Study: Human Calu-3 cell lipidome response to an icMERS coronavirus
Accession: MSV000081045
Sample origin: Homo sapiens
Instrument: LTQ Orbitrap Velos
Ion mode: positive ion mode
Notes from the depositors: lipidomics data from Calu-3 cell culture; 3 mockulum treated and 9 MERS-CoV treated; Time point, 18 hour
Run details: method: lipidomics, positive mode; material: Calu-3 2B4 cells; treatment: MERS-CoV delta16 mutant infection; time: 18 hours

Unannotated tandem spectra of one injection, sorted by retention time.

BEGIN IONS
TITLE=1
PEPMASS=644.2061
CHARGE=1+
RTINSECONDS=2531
439.871 100
512.332 99
391.951 95
440.815 91
517.033 89
211.990 87
356.069 86
489.930 83
560.113 82
387.427 81
480.350 80
337.141 75
357.239 74
113.006 71
END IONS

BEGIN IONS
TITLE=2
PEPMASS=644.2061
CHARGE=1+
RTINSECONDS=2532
595.048 100
373.072 34
357.105 26
371.131 21
609.347 20
355.104 20
447.173 18
626.646 17
372.179 14
356.192 12
223.060 10
446.172 7
627.628 6
445.074 6
225.044 6
608.694 5
625.610 4
579.207 4
586.450 3
207.003 3
593.104 3
431.227 3
END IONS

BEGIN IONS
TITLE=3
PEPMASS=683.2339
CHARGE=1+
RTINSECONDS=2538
264.268 100
265.272 90
184.073 12
283.283 11
341.017 11
252.268 11
266.275 9
355.069 8
253.271 7
359.026 7
282.279 7
221.084 5
683.233 4
503.496 4
429.089 4
521.506 4
133.085 3
505.515 3
256.265 3
593.141 3
462.680 3
398.653 2
END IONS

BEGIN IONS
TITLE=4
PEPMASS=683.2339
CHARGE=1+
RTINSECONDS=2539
503.514 100
264.198 73
265.207 56
429.079 53
521.513 41
667.617 28
502.574 23
666.595 21
504.681 19
505.555 16
665.613 13
625.635 12
266.273 10
520.513 9
522.571 8
648.667 5
355.031 5
626.527 5
649.663 4
341.046 4
543.529 4
490.556 4
END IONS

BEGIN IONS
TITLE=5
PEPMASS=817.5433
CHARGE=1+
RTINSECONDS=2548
433.231 100
184.073 81
195.003 55
505.228 26
313.273 21
385.274 13
487.219 11
521.684 9
475.020 9
176.991 8
413.220 7
378.148 7
126.126 6
455.488 6
207.765 6
END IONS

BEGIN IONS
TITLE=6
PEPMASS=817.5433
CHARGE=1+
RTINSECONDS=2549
433.333 100
799.751 67
645.663 48
800.764 43
505.356 38
576.391 38
632.598 30
772.608 15
688.315 15
631.604 14
415.302 9
487.410 9
758.564 9
184.079 8
437.415 7
773.931 6
463.467 5
582.435 5
732.579 5
417.158 5
479.535 4
554.323 4
END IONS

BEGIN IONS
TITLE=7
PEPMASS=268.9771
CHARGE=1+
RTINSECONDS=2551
251.169 100
233.158 31
252.184 20
186.951 15
234.190 13
137.093 5
209.009 5
123.055 3
250.292 3
212.214 3
163.068 3
227.193 3
149.094 3
111.070 3
125.024 3
177.167 3
95.056 2
223.260 2
135.068 2
170.161 2
139.134 2
153.100 2
END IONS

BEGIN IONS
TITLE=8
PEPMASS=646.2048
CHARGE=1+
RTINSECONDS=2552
597.112 100
628.552 36
357.143 35
611.006 26
373.176 25
359.124 24
375.083 22
374.212 20
358.051 20
447.053 19
449.197 12
629.536 12
627.630 12
581.240 12
448.132 11
371.160 10
356.020 10
595.370 9
225.031 9
588.445 9
222.973 9
372.088 7
END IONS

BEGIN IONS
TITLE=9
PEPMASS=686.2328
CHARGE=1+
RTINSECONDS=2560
668.632 100
626.574 49
669.628 47
431.284 41
627.598 38
429.199 22
375.256 19
629.772 17
549.481 17
667.611 16
342.997 16
210.828 15
184.061 15
643.531 12
265.257 12
623.638 11
649.592 10
355.126 10
545.716 10
357.076 10
371.211 9
650.387 8
END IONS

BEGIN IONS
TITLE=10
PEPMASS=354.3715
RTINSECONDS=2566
266.994 100
103.054 70
284.902 45
175.048 45
337.355 30
339.116 10
269.034 10
318.363 7
144.086 5
237.213 4
123.071 3
198.131 3
158.121 3
81.073 3
130.047 3
205.231 3
296.358 3
97.035 2
END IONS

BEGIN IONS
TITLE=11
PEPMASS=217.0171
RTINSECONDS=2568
157.044 100
199.103 98
173.053 80
155.064 71
161.119 39
175.092 32
157.911 22
175.986 20
115.116 13
113.979 12
200.223 11
111.039 10
156.053 7
147.111 7
182.058 6
107.100 5
121.142 5
129.014 4
189.089 4
180.180 4
171.064 3
135.060 3
END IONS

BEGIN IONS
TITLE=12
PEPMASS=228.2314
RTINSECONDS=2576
211.181 100
128.032 84
210.214 78
168.085 27
186.156 25
116.099 19
182.229 16
125.987 14
88.084 13
74.076 12
175.151 12
142.111 10
122.124 9
147.181 8
170.083 7
164.173 7
125.093 7
95.025 6
200.111 5
152.046 5
136.023 5
169.041 5
END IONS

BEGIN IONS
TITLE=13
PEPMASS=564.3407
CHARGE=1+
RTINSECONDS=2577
219.174 100
260.164 30
346.176 14
203.143 2
END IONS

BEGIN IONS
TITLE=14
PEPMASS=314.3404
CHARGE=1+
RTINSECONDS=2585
296.327 100
314.336 66
297.343 12
272.183 4
240.267 2
258.307 2
254.236 1
255.159 1
268.147 1
END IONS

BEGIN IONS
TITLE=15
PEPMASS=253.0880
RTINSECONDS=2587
168.984 100
196.169 90
108.926 35
116.968 35
195.036 32
236.201 24
138.128 19
235.217 17
178.158 16
229.924 14
132.963 13
98.096 13
211.030 12
193.005 12
235.168 12
150.955 10
193.132 9
210.187 9
109.863 8
242.294 7
139.001 7
217.157 7
END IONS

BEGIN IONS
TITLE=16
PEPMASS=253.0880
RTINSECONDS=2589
235.172 100
195.037 69
210.972 66
193.080 33
236.238 16
196.241 14
111.151 9
169.065 8
178.176 7
207.201 6
217.214 6
177.062 3
68.883 3
189.201 3
179.170 3
197.225 3
137.157 3
141.133 3
209.249 2
155.143 2
194.115 2
174.996 2
END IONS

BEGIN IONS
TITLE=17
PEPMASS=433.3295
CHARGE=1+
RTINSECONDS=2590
275.053 100
289.074 87
141.025 73
127.018 64
85.055 39
307.160 29
293.199 26
148.954 22
99.135 18
415.425 7
195.030 4
320.922 3
167.051 2
416.321 2
322.934 2
414.414 1
239.020 1
END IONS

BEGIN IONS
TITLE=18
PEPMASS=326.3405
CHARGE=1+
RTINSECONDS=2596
308.347 100
309.263 50
251.029 41
267.219 31
266.165 26
291.332 19
284.208 13
183.153 8
318.309 7
268.178 7
138.142 7
290.312 6
264.258 6
282.315 6
248.230 6
307.123 5
206.087 5
249.210 5
269.231 5
210.160 5
271.303 5
250.051 5
END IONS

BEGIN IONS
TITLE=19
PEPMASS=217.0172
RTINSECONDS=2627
157.055 100
173.083 54
199.163 49
154.963 45
175.979 18
175.070 16
111.040 9
114.995 8
198.156 8
129.031 7
147.173 7
157.961 6
189.179 5
161.124 4
142.057 4
155.984 4
201.156 4
135.150 4
174.039 3
144.941 3
114.010 3
143.138 2
END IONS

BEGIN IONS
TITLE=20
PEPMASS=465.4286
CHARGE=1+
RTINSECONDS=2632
393.384 100
375.423 76
447.428 40
411.382 25
419.459 9
448.441 9
357.429 6
391.306 6
125.044 6
269.263 6
405.373 5
267.282 5
429.261 5
323.374 5
239.217 4
227.212 4
139.134 3
111.063 3
281.272 3
253.317 3
295.299 3
181.189 3
END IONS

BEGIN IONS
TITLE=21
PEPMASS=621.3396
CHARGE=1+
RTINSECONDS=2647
621.348 100
415.179 97
225.067 68
239.083 66
229.098 56
337.192 23
161.096 22
223.051 18
173.036 17
279.114 13
271.205 13
433.153 13
281.130 12
453.122 10
509.184 9
275.059 9
215.143 8
149.036 8
295.145 6
147.117 5
207.057 5
233.109 4
END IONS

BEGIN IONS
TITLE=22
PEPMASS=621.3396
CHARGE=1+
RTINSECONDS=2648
415.180 100
565.277 70
509.224 20
239.018 19
225.009 19
337.193 12
229.067 12
335.197 11
416.235 11
271.175 9
241.215 5
281.089 5
433.297 5
161.098 4
351.208 4
603.623 4
279.065 4
173.004 4
295.147 3
566.385 3
561.513 2
453.120 2
END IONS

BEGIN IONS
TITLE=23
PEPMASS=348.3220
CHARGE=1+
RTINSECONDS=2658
330.292 100
288.238 26
331.234 21
264.132 16
304.276 14
302.193 13
306.042 12
149.195 11
340.322 10
217.170 9
234.747 9
128.982 8
163.097 8
263.126 8
289.123 7
243.287 6
267.066 6
307.063 6
226.244 5
225.284 5
332.186 5
174.107 5
END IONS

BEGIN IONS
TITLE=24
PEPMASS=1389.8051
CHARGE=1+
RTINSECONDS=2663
1371.992 100
1379.799 63
1371.163 48
697.462 36
509.214 35
1019.709 26
653.119 25
1006.953 24
1199.786 24
1372.985 24
1304.947 23
1347.375 22
1329.630 20
1033.705 20
878.591 19
1011.884 17
860.919 17
1357.787 16
512.213 16
1121.746 15
1288.743 15
1024.900 14
END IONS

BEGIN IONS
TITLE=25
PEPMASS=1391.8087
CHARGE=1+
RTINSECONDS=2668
1373.964 100
1315.704 24
1360.792 21
1229.960 19
1244.839 18
1132.056 17
368.254 15
1333.928 15
1372.905 15
1349.739 14
652.456 12
1369.572 12
1079.567 11
558.188 11
1066.921 10
538.602 10
1375.150 10
823.128 9
797.874 8
591.513 8
760.698 8
779.612 8
END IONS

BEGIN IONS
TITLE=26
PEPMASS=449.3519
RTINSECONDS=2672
431.462 100
309.224 86
308.190 73
141.053 71
142.074 50
291.192 42
290.194 37
307.202 26
86.045 16
99.067 16
289.142 15
143.076 12
100.085 10
123.132 10
391.451 10
389.388 9
383.469 8
148.964 8
393.031 8
168.029 8
432.361 8
83.107 7
END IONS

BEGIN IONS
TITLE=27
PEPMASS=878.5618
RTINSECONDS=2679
286.976 100
860.573 11
861.614 9
615.714 5
820.592 5
819.765 4
698.647 4
818.838 4
431.415 3
737.813 3
788.899 3
679.604 3
350.272 2
843.707 2
579.700 2
432.348 2
536.158 2
842.603 2
442.405 2
836.387 2
597.422 2
469.549 2
END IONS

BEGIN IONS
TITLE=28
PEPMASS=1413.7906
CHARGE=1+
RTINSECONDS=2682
1266.884 100
1267.848 55
901.764 24
1268.861 21
696.365 21
697.355 17
END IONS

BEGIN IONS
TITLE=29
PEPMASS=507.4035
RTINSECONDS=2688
489.499 100
490.514 24
447.479 13
471.571 12
409.433 11
437.338 7
461.453 6
449.802 6
498.519 6
448.364 5
445.465 5
253.222 5
463.528 5
434.913 4
349.224 4
237.220 4
419.460 4
407.494 4
235.134 4
193.156 3
417.441 3
433.354 3
END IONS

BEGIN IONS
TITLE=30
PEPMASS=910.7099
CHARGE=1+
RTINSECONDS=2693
892.668 100
650.638 80
826.526 70
748.419 41
825.411 37
901.592 35
867.665 32
852.823 29
769.131 27
367.303 26
803.063 24
600.182 24
311.330 23
749.857 23
879.688 22
891.548 22
809.672 22
702.642 21
810.550 20
774.353 20
701.659 20
808.502 20
END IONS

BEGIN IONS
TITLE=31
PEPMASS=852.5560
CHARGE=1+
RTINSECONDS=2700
834.622 100
765.552 73
406.466 55
653.627 51
184.025 39
766.587 28
793.746 18
528.591 16
286.982 16
794.621 13
810.220 12
792.505 12
754.622 11
835.589 10
469.449 9
667.808 9
674.583 8
818.705 8
548.215 8
711.541 7
549.656 7
817.675 7
END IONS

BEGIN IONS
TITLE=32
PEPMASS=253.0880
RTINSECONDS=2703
235.144 100
195.003 86
211.032 59
192.990 44
58.996 35
196.190 17
236.284 16
138.130 13
217.250 13
168.969 7
177.147 6
207.264 6
175.166 5
225.219 4
155.166 4
123.088 4
179.229 4
197.154 3
151.122 3
139.118 2
189.213 2
83.064 2
END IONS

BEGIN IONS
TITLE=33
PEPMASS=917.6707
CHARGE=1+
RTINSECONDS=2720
470.330 100
469.328 59
471.334 53
851.139 6
286.991 6
331.905 6
325.174 5
747.922 4
465.146 4
112.119 4
END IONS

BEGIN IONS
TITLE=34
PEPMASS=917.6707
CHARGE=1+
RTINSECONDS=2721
470.361 100
471.354 63
469.369 60
899.464 2
900.532 1
END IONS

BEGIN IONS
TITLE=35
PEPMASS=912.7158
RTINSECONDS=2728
825.666 100
792.596 91
894.773 89
854.580 65
852.432 58
827.462 50
649.567 37
801.886 37
828.510 36
286.924 35
895.806 33
853.596 32
670.643 30
826.700 28
870.453 28
774.615 24
835.728 24
652.910 23
849.972 22
572.395 22
629.207 22
791.593 19
END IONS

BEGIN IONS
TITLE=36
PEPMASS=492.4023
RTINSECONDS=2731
447.356 100
474.495 11
475.476 5
446.062 3
434.298 2
289.140 1
432.190 1
307.157 1
456.548 1
473.519 1
END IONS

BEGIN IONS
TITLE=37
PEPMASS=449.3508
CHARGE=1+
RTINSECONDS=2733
141.017 100
291.106 84
142.054 77
290.134 63
309.167 51
85.055 42
308.187 41
431.409 39
99.060 32
288.985 32
100.016 20
86.021 20
143.065 19
307.173 15
149.041 7
149.937 6
413.383 5
389.355 4
83.008 4
430.497 4
432.451 4
167.010 4
END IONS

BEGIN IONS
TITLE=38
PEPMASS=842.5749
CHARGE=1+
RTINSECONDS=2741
782.344 100
723.661 95
657.942 87
808.650 69
500.505 63
487.293 60
824.718 57
262.252 54
518.576 49
806.615 49
463.296 42
782.971 41
486.299 39
355.176 35
783.653 32
561.334 28
667.706 26
502.313 26
781.273 26
520.522 25
648.537 24
503.659 22
END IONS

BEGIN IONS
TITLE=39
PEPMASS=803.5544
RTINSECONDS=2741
219.174 100
220.178 75
221.180 16
184.073 7
203.142 1
END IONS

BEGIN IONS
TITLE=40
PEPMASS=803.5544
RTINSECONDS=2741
219.112 100
220.113 78
786.313 39
221.095 18
730.495 9
203.066 6
204.065 5
729.674 4
784.771 3
561.359 2
562.329 2
560.513 2
205.076 2
505.309 2
504.450 1
617.530 1
506.277 1
END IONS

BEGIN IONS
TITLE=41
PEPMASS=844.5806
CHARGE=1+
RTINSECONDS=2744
264.268 100
184.073 29
195.002 19
282.279 10
252.269 10
541.478 6
650.518 6
665.462 5
394.876 5
459.061 4
577.229 4
127.942 4
97.886 4
195.844 4
258.989 4
472.340 4
174.946 3
END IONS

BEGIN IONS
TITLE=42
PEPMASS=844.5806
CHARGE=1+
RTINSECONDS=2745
659.696 100
264.209 54
502.536 49
520.540 45
844.593 41
672.651 37
724.599 23
826.594 17
785.593 9
757.460 8
682.088 8
827.564 7
743.549 7
682.813 6
835.332 6
788.553 6
707.737 6
650.556 5
504.661 5
762.691 4
731.585 4
756.657 4
END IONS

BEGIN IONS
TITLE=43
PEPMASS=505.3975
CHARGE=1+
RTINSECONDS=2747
158.914 100
468.516 98
243.291 93
201.850 87
178.082 81
373.752 79
341.942 78
374.175 77
312.761 69
312.782 69
END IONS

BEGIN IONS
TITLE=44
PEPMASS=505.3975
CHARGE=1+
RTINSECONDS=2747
487.466 100
486.569 30
488.431 16
496.903 15
445.363 11
403.471 8
417.192 7
431.462 7
429.439 6
449.222 6
411.337 5
367.238 5
458.528 5
469.756 5
349.122 5
193.100 4
447.528 4
283.081 4
217.065 4
446.825 3
473.385 3
137.063 3
END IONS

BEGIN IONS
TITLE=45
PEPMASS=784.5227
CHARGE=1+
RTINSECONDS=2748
184.073 100
219.174 17
313.273 14
599.502 14
220.178 7
120.966 4
203.143 4
459.244 4
256.235 3
446.237 3
95.085 3
437.333 3
339.287 3
185.078 3
340.292 3
207.997 3
203.180 3
325.274 2
133.100 2
326.276 2
261.168 2
445.215 2
END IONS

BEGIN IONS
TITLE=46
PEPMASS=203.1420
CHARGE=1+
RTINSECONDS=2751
175.094 100
161.017 62
121.110 61
185.172 58
143.053 42
147.101 39
133.134 32
188.087 27
187.226 23
193.032 20
144.983 20
118.947 17
156.961 15
159.027 12
101.075 10
154.076 10
56.955 10
95.010 8
123.072 6
85.087 6
161.852 6
97.061 5
END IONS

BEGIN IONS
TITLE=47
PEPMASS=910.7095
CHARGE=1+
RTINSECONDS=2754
650.544 100
648.472 79
474.172 68
692.411 67
649.515 59
791.600 49
282.965 32
651.490 29
892.807 27
285.037 17
283.991 17
850.572 14
473.201 13
893.736 12
628.635 11
723.495 10
691.272 9
851.749 9
875.685 9
798.721 8
826.621 7
219.167 7
END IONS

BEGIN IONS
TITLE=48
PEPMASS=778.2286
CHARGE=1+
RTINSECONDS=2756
743.087 100
505.100 44
183.953 22
431.117 20
371.082 18
447.107 17
503.088 16
373.083 15
504.098 15
429.089 12
357.052 12
355.042 11
446.126 11
281.001 10
430.091 9
521.202 9
445.145 9
372.143 8
356.035 7
741.457 7
299.029 6
283.003 5
END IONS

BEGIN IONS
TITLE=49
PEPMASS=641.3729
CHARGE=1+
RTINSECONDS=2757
517.489 100
623.643 87
624.630 68
195.013 59
495.559 24
469.456 21
583.549 18
581.457 15
622.642 15
585.318 13
632.843 11
541.590 10
567.369 9
580.521 8
511.262 7
512.620 6
199.021 6
326.340 6
587.630 5
515.571 5
413.188 5
341.220 5
END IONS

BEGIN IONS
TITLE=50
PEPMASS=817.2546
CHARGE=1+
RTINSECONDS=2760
799.673 100
463.227 61
461.239 52
800.720 31
757.624 27
184.053 26
219.147 17
632.537 16
758.714 12
719.562 10
547.436 9
755.742 8
220.141 8
700.678 8
534.980 8
756.659 7
521.199 7
627.463 7
728.799 6
769.632 6
780.688 6
618.898 6
END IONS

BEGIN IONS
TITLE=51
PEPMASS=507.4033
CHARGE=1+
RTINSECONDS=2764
489.524 100
490.545 20
447.398 10
461.465 7
471.499 6
450.169 4
488.529 3
472.680 3
448.708 2
449.411 2
460.543 2
433.466 2
251.144 2
235.288 2
435.480 2
409.348 2
164.106 2
225.074 2
253.096 2
335.215 1
478.167 1
498.803 1
END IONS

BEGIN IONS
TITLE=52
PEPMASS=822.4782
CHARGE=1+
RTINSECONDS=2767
604.433 100
623.574 60
484.204 31
637.400 27
804.762 24
763.723 21
459.244 20
460.344 19
650.673 15
766.558 14
483.273 14
386.257 14
763.081 14
735.332 12
724.761 11
510.385 10
184.060 8
385.245 8
586.425 7
787.690 7
363.323 7
806.058 6
END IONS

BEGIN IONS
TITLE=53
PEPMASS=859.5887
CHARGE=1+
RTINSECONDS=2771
195.036 100
184.073 65
283.018 41
116.968 40
285.020 9
284.020 8
539.943 6
203.968 6
213.807 5
91.030 5
785.125 5
437.834 5
294.204 5
184.865 5
108.955 5
218.978 5
END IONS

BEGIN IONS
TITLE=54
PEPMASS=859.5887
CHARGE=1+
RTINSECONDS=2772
469.375 100
413.319 86
599.628 63
841.799 45
195.001 42
283.041 24
800.763 21
674.587 19
647.568 18
801.812 18
772.777 12
799.455 11
563.598 11
219.157 10
598.528 9
774.675 9
660.773 8
697.606 8
597.572 8
631.442 8
648.554 8
632.580 7
END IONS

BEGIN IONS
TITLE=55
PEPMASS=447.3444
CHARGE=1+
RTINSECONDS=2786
289.082 100
141.052 74
307.160 24
85.066 23
99.058 20
148.936 6
166.973 2
END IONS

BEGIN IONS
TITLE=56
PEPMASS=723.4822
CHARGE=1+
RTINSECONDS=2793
540.474 100
664.466 27
146.982 15
184.073 3
500.482 3
518.492 2
362.254 2
647.423 2
360.258 2
363.247 1
541.472 1
266.284 1
END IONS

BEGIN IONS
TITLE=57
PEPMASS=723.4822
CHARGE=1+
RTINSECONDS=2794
664.518 100
362.239 8
364.259 6
663.892 5
363.232 5
540.576 5
705.603 4
365.269 3
665.543 3
647.488 2
706.589 2
360.262 2
599.556 1
359.233 1
END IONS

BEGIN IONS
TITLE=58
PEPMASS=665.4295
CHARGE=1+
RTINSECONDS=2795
647.421 100
591.358 73
535.296 41
497.242 33
553.305 21
479.234 14
541.477 14
495.265 6
540.473 4
609.366 4
146.982 3
441.180 3
217.017 3
184.074 2
207.138 2
439.204 2
496.270 2
170.915 2
206.114 1
150.136 1
537.310 1
236.081 1
END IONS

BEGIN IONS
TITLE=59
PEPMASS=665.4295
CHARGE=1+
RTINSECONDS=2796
647.465 100
609.382 34
591.422 13
553.341 4
648.375 2
541.583 1
END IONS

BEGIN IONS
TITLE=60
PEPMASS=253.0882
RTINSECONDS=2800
235.183 100
195.013 83
210.983 57
193.027 39
59.091 33
236.278 18
196.214 16
217.233 13
197.104 12
138.141 8
175.165 7
207.266 5
137.159 5
168.963 4
234.234 4
153.121 4
123.077 4
139.094 4
225.221 4
149.138 3
111.041 3
191.019 3
END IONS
